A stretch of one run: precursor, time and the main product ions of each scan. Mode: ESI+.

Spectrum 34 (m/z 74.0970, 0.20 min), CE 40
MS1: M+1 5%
tall: 74.097. short: 56.050,57.071.

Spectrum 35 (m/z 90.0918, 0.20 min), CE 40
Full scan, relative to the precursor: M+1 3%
tall: 72.081,90.092. medium: 70.066. short: 73.066.

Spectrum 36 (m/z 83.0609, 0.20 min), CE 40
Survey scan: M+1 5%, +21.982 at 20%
tall: 65.430,66.926,69.815,73.501.

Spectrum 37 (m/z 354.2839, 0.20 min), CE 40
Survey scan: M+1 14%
tall: 228.748,271.031,279.269,347.401.

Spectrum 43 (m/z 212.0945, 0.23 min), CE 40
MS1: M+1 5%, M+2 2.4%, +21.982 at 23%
tall: 212.095. medium: 51.492,77.205,91.480,92.466,191.454.

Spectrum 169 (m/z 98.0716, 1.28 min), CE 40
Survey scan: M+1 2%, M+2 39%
tall: 57.374,64.461.

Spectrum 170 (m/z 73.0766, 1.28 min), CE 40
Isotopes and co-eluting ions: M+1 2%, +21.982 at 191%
tall: 56.050,67.434,73.077.

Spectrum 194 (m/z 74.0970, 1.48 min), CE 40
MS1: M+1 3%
tall: 74.097. short: 50.896,63.995,69.690.

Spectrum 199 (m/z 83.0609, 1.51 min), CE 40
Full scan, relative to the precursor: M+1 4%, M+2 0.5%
tall: 73.036.

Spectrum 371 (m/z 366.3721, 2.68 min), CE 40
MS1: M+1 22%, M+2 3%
tall: 131.959,217.157,284.294,366.371.

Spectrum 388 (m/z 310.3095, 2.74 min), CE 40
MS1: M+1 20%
tall: 157.083,279.256,310.309. medium: 69.973.

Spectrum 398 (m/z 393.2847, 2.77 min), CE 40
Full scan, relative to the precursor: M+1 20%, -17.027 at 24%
tall: 57.071,376.258. medium: 68.883,133.841,340.698.

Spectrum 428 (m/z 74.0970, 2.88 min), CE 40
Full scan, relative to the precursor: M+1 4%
tall: 74.097. short: 66.436.

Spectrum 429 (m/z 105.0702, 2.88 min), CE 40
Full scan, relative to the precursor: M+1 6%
tall: 79.055,105.070. medium: 67.062,76.043,92.122,95.050,103.055.

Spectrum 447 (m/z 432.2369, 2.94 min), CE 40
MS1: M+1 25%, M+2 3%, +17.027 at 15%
tall: 58.937,70.952,90.901,105.070,165.927,323.654.

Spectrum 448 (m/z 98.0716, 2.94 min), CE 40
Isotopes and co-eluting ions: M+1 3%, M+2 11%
tall: 56.026,61.907,62.920,65.958,66.943,67.086,78.896.

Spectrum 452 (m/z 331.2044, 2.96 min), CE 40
tall: 68.952,133.847,157.083,158.096,186.940,191.990,210.183,258.179,279.249,301.170.

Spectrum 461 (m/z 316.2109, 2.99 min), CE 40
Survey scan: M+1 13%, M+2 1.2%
tall: 214.926,214.952. medium: 157.080,279.245,297.238,316.211.

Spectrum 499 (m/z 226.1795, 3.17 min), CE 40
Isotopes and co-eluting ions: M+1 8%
tall: 55.055,83.086,95.086,100.113,101.116,163.148,180.175,226.178. medium: 67.055,81.071,104.917.

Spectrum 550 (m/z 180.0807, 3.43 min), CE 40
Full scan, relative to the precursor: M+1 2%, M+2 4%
tall: 72.091,73.079,165.039.

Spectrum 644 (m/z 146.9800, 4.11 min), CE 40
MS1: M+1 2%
tall: 64.928,123.965. medium: 75.878.

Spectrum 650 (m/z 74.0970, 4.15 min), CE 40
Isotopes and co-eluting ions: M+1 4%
tall: 74.097. short: 51.292,55.445,63.489.

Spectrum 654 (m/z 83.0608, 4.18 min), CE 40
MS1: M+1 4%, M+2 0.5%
tall: 52.404,57.876,61.672,62.448,69.655.

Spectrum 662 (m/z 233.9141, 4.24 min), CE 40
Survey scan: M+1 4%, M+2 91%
tall: 112.074,144.993,187.883,210.899. medium: 62.930,78.019,163.004,200.067,204.208.

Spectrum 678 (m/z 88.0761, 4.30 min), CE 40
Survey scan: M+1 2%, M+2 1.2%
tall: 70.066,88.076. medium: 64.168,75.270,84.221,84.584.

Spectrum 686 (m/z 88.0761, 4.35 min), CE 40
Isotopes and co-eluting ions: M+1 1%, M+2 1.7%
tall: 72.045. short: 62.658,69.813,73.379.

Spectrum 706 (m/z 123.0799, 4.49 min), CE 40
tall: 80.050,96.045. medium: 53.039.

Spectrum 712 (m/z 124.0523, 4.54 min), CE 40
tall: 80.050,81.053,97.048. medium: 96.045,107.032. short: 60.069,63.905,79.038.

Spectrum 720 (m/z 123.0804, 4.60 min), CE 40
tall: 80.050,96.045. medium: 53.039.

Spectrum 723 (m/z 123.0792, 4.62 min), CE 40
tall: 80.050,96.045. medium: 78.035,106.028.

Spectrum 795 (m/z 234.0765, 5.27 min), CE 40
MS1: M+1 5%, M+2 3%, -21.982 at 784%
tall: 122.910,144.993,197.177,234.076.

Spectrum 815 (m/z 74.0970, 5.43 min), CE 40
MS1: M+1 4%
tall: 74.097. short: 55.764,66.843,69.812,71.573.

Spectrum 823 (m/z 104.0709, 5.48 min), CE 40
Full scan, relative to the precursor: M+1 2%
tall: 51.290,56.606,59.153,61.188,78.938,80.071.

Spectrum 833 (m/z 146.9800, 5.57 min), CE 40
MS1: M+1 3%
tall: 60.968,63.657,64.928,100.531,123.964.

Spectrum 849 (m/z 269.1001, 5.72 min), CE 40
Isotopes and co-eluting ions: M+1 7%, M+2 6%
tall: 137.059,217.780,269.100. medium: 65.941,136.061,150.138,157.076. short: 205.793.

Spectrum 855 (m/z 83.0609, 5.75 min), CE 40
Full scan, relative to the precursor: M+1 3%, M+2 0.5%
tall: 52.840,56.300,57.494,79.208.

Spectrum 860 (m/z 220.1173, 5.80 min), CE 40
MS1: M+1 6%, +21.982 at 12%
tall: 57.939,90.055,108.946,145.130,202.107,220.117.

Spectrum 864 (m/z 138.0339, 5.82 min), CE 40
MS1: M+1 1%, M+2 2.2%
tall: 91.026. medium: 61.002,138.034. short: 86.026.

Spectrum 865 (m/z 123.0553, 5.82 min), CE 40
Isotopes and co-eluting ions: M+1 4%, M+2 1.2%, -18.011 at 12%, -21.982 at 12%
tall: 80.050,123.055. medium: 77.033,89.049,100.025.

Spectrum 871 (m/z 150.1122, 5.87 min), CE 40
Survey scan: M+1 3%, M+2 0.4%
tall: 56.548,57.300,59.985,131.583,150.112.

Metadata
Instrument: Thermo Q Exactive Orbitrap
Study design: Cell culture medium (DMEM with 10% fetal bovine serum) was treated with or without hydrogen peroxide to find catabolic products of tryptophan. The metabolomes of treated and untreated medium were compared by untargeted LC-MS.
Treatment: untreated
Run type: medium control
Material: DMEM with 10% fetal bovine serum
Sample: chromatography: HILIC; SeQuant ZIC-pHILIC 5um polymer, 150x2.1mm; group: NT
Project: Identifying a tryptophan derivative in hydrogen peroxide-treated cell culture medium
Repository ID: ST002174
